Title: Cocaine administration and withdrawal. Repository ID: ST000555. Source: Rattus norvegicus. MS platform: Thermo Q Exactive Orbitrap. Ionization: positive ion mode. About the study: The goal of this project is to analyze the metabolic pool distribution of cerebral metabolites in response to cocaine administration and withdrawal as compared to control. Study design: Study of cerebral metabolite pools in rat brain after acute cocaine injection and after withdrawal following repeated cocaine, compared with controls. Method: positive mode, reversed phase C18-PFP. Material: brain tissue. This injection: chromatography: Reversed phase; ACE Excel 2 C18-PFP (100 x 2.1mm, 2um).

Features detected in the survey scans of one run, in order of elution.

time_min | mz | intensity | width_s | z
4.90 | 278.9 | 5.0e4 | 3 | -
4.90 | 296.6 | 4.8e4 | 2 | -
4.90 | 364.9 | 3.4e4 | 3 | -
4.90 | 545.2 | 3.3e4 | 2 | 1
4.90 | 508.4 | 2.9e4 | 2 | -
4.90 | 300.4 | 2.6e4 | 4 | -
4.90 | 520.5 | 2.5e4 | 3 | -
4.90 | 517.2 | 2.5e4 | 2 | -
4.90 | 311.0 | 2.4e4 | 7 | -
4.90 | 386.9 | 2.4e4 | 3 | -
4.91 | 253.1 | 9.8e4 | 3 | -
4.91 | 376.9 | 9.6e4 | 2 | 1
4.91 | 265.0 | 7.8e4 | 3 | 1
4.91 | 263.0 | 6.7e4 | 5 | -
4.91 | 375.9 | 6.1e4 | 4 | -
4.91 | 406.6 | 5.1e4 | 2 | -
4.91 | 404.1 | 4.9e4 | 3 | -
4.91 | 407.6 | 4.5e4 | 2 | -
4.91 | 292.3 | 4.5e4 | 3 | -
4.91 | 410.4 | 3.1e4 | 2 | -
4.91 | 298.4 | 3.1e4 | 4 | -
4.91 | 276.2 | 2.7e4 | 5 | -
4.91 | 389.3 | 2.6e4 | 3 | -
4.91 | 447.3 | 2.5e4 | 2 | -
4.91 | 308.2 | 2.5e4 | 3 | -
4.91 | 766.0 | 2.5e4 | 4 | -
4.91 | 345.2 | 2.4e4 | 2 | -
4.91 | 159.2 | 2.4e4 | 7 | -
4.91 | 270.1 | 6.0e4 | 3 | -
4.91 | 310.1 | 2.8e4 | 4 | -
4.91 | 373.4 | 2.5e4 | 4 | -
4.93 | 95.4 | 1.1e5 | 14 | -
4.93 | 963.4 | 3.3e4 | 2 | -
4.93 | 511.3 | 2.5e4 | 6 | -
4.93 | 505.5 | 5.8e4 | 4 | -
4.93 | 475.3 | 3.9e4 | 3 | -
4.94 | 958.7 | 2.8e4 | 3 | -
4.95 | 500.2 | 4.1e4 | 3 | 1
4.95 | 299.3 | 3.3e4 | 3 | -
4.95 | 560.5 | 2.6e4 | 3 | -
4.96 | 179.2 | 9.8e4 | 3 | -
4.96 | 467.5 | 9.2e4 | 2 | -
4.96 | 200.2 | 6.3e4 | 7 | -
4.96 | 350.4 | 2.6e4 | 5 | -
4.97 | 473.5 | 9.3e4 | 2 | 1
4.97 | 451.2 | 5.2e4 | 2 | 1
4.97 | 467.3 | 3.2e4 | 6 | -
4.97 | 316.2 | 2.7e4 | 6 | -
4.97 | 250.1 | 2.7e4 | 8 | -
4.97 | 343.3 | 2.6e4 | 8 | -
4.98 | 498.1 | 6.5e4 | 3 | 1
4.98 | 304.1 | 2.9e4 | 10 | -
4.98 | 503.4 | 2.7e4 | 3 | 1
4.99 | 249.2 | 3.2e4 | 7 | -
5.00 | 269.2 | 5.2e4 | 3 | -
5.00 | 215.2 | 4.3e4 | 3 | -
5.01 | 326.5 | 8.7e4 | 2 | -
5.01 | 232.1 | 5.6e4 | 4 | -
5.01 | 264.0 | 4.4e4 | 3 | -
5.02 | 300.2 | 7.1e4 | 3 | -
5.02 | 332.0 | 4.3e4 | 4 | -
5.02 | 258.1 | 3.5e4 | 4 | -
5.02 | 237.2 | 2.9e4 | 7 | -
5.02 | 254.2 | 2.9e4 | 20 | -
5.02 | 351.3 | 2.7e4 | 4 | -
5.02 | 113.2 | 2.6e4 | 33 | -
5.02 | 195.0 | 9.4e4 | 5 | -
5.02 | 233.1 | 4.4e4 | 6 | -
5.02 | 484.1 | 3.0e4 | 2 | -
5.02 | 283.0 | 2.4e4 | 6 | -
5.03 | 160.3 | 3.8e4 | 19 | -
5.03 | 248.1 | 3.4e4 | 4 | -
5.03 | 666.2 | 3.2e4 | 3 | -
5.03 | 371.1 | 2.6e4 | 5 | -
5.04 | 234.0 | 1.0e5 | 4 | -
5.04 | 239.2 | 6.5e4 | 3 | -
5.04 | 271.2 | 4.7e4 | 4 | -
5.04 | 231.1 | 4.2e4 | 3 | -
5.04 | 528.3 | 3.3e4 | 3 | -
5.04 | 447.1 | 3.3e4 | 4 | -
5.04 | 302.3 | 3.2e4 | 3 | -
5.04 | 222.2 | 2.7e4 | 18 | -
5.04 | 446.3 | 2.5e4 | 5 | -
5.04 | 330.2 | 7.7e4 | 3 | 1
5.04 | 335.2 | 6.1e4 | 3 | -
5.04 | 216.2 | 4.8e4 | 9 | -
5.04 | 533.4 | 2.7e4 | 2 | -
5.04 | 558.2 | 2.5e4 | 3 | -
5.05 | 389.2 | 7.5e4 | 2 | -
5.05 | 333.3 | 4.1e4 | 5 | -
5.05 | 563.4 | 3.9e4 | 3 | 1
5.05 | 357.1 | 3.3e4 | 4 | -
5.05 | 348.2 | 3.0e4 | 7 | -
5.05 | 406.2 | 2.7e4 | 6 | -
5.06 | 334.0 | 1.0e5 | 2 | -
5.06 | 391.1 | 6.7e4 | 2 | -
5.06 | 339.3 | 5.1e4 | 3 | -
5.06 | 373.2 | 4.3e4 | 2 | -
5.06 | 378.0 | 3.3e4 | 2 | -
5.06 | 353.3 | 2.5e4 | 3 | -
5.06 | 284.1 | 7.2e4 | 3 | -
5.06 | 299.2 | 5.6e4 | 5 | -
5.06 | 525.4 | 5.1e4 | 4 | 1
5.06 | 144.2 | 2.8e4 | 19 | -
5.06 | 394.3 | 2.4e4 | 9 | -
5.07 | 520.0 | 7.5e4 | 2 | 1
5.07 | 267.2 | 4.5e4 | 4 | -
5.07 | 310.3 | 3.7e4 | 2 | -
5.07 | 285.1 | 3.1e4 | 4 | -
5.07 | 368.3 | 3.0e4 | 3 | -
5.08 | 245.2 | 5.6e4 | 4 | -
5.08 | 262.1 | 4.6e4 | 7 | -
5.08 | 400.3 | 4.5e4 | 2 | -
5.08 | 324.2 | 3.6e4 | 3 | -
5.08 | 518.3 | 2.5e4 | 8 | -
5.09 | 539.5 | 7.1e4 | 3 | -
5.09 | 347.2 | 7.0e4 | 2 | -
5.09 | 545.5 | 6.2e4 | 2 | 1
5.09 | 523.2 | 3.7e4 | 2 | 1
5.09 | 198.1 | 8.3e4 | 8 | -
5.09 | 570.2 | 8.2e4 | 2 | 1
5.09 | 244.1 | 7.0e4 | 4 | -
5.09 | 296.1 | 4.4e4 | 3 | -
5.09 | 341.2 | 3.8e4 | 2 | -
5.09 | 388.3 | 3.4e4 | 10 | -
5.09 | 327.3 | 3.1e4 | 6 | -
5.09 | 193.1 | 2.6e4 | 18 | -
5.09 | 117.2 | 2.5e4 | 30 | -
5.10 | 538.2 | 2.8e4 | 3 | -
5.10 | 512.2 | 2.5e4 | 2 | -
5.10 | 417.3 | 2.4e4 | 9 | -
5.10 | 617.4 | 2.4e4 | 3 | -
5.11 | 283.3 | 9.6e4 | 3 | -
5.11 | 277.1 | 6.0e4 | 5 | -
5.11 | 621.5 | 4.7e4 | 3 | -
5.11 | 251.2 | 4.6e4 | 7 | -
5.11 | 259.2 | 3.2e4 | 10 | -
5.12 | 228.2 | 4.3e4 | 4 | -
5.12 | 282.6 | 3.4e4 | 6 | -
5.12 | 243.2 | 3.8e4 | 5 | -
5.12 | 224.4 | 3.4e4 | 2 | -
5.12 | 242.3 | 2.9e4 | 5 | -
5.12 | 616.3 | 2.7e4 | 3 | -
5.12 | 586.3 | 2.6e4 | 7 | 1
5.13 | 260.1 | 1.0e5 | 2 | -
5.13 | 354.3 | 1.0e5 | 2 | 1
5.13 | 428.3 | 3.8e4 | 3 | -
5.13 | 276.1 | 3.6e4 | 10 | -
5.13 | 344.1 | 3.6e4 | 8 | -
5.13 | 595.4 | 3.3e4 | 3 | -
5.13 | 261.1 | 3.3e4 | 11 | -
5.13 | 345.2 | 2.4e4 | 3 | -
5.14 | 383.1 | 9.1e4 | 3 | -
5.14 | 359.3 | 8.4e4 | 2 | -
5.14 | 993.8 | 5.4e4 | 3 | -
5.14 | 236.2 | 4.9e4 | 3 | -
5.14 | 377.4 | 4.6e4 | 2 | -
5.14 | 455.3 | 4.1e4 | 3 | -
5.14 | 590.0 | 4.0e4 | 2 | 1
5.14 | 647.0 | 3.9e4 | 2 | -
5.14 | 669.2 | 3.7e4 | 2 | -
5.14 | 575.3 | 3.2e4 | 3 | 1
5.14 | 194.2 | 3.0e4 | 8 | -
5.14 | 598.3 | 2.8e4 | 7 | -
5.14 | 157.2 | 2.5e4 | 10 | -
5.14 | 646.0 | 2.5e4 | 3 | -
5.14 | 413.2 | 2.5e4 | 12 | -
5.14 | 382.5 | 3.8e4 | 3 | -
5.14 | 322.2 | 3.4e4 | 3 | -
5.14 | 241.2 | 3.2e4 | 7 | -
5.14 | 574.2 | 3.1e4 | 3 | -
5.14 | 305.3 | 2.8e4 | 6 | -
5.15 | 466.3 | 4.7e4 | 2 | -
5.15 | 320.1 | 3.5e4 | 7 | -
5.15 | 376.2 | 3.3e4 | 8 | -
5.15 | 192.2 | 3.3e4 | 11 | -
5.15 | 213.1 | 3.2e4 | 19 | -
5.15 | 471.4 | 3.0e4 | 3 | -
5.15 | 579.7 | 2.9e4 | 1 | -
5.15 | 286.2 | 2.7e4 | 16 | -
5.15 | 482.4 | 2.7e4 | 4 | -
5.15 | 439.2 | 2.5e4 | 7 | -
5.16 | 343.1 | 4.4e4 | 4 | -
5.16 | 256.2 | 3.7e4 | 10 | -
5.16 | 294.1 | 3.5e4 | 6 | -
5.16 | 297.1 | 3.4e4 | 10 | -
5.16 | 240.2 | 2.6e4 | 3 | -
5.17 | 235.2 | 8.3e4 | 2 | -
5.17 | 626.2 | 2.4e4 | 3 | -
5.17 | 611.4 | 2.4e4 | 4 | -
5.17 | 341.9 | 9.0e4 | 3 | -
5.17 | 642.2 | 6.0e4 | 3 | 1
5.17 | 533.9 | 3.9e4 | 3 | 1
5.17 | 431.5 | 3.2e4 | 4 | -
5.17 | 679.7 | 3.1e4 | 3 | 1
5.17 | 617.6 | 2.4e4 | 3 | 1
5.18 | 282.3 | 3.5e4 | 14 | -
5.18 | 457.2 | 3.5e4 | 3 | -
5.18 | 249.2 | 3.5e4 | 4 | -
5.18 | 456.2 | 3.0e4 | 5 | -
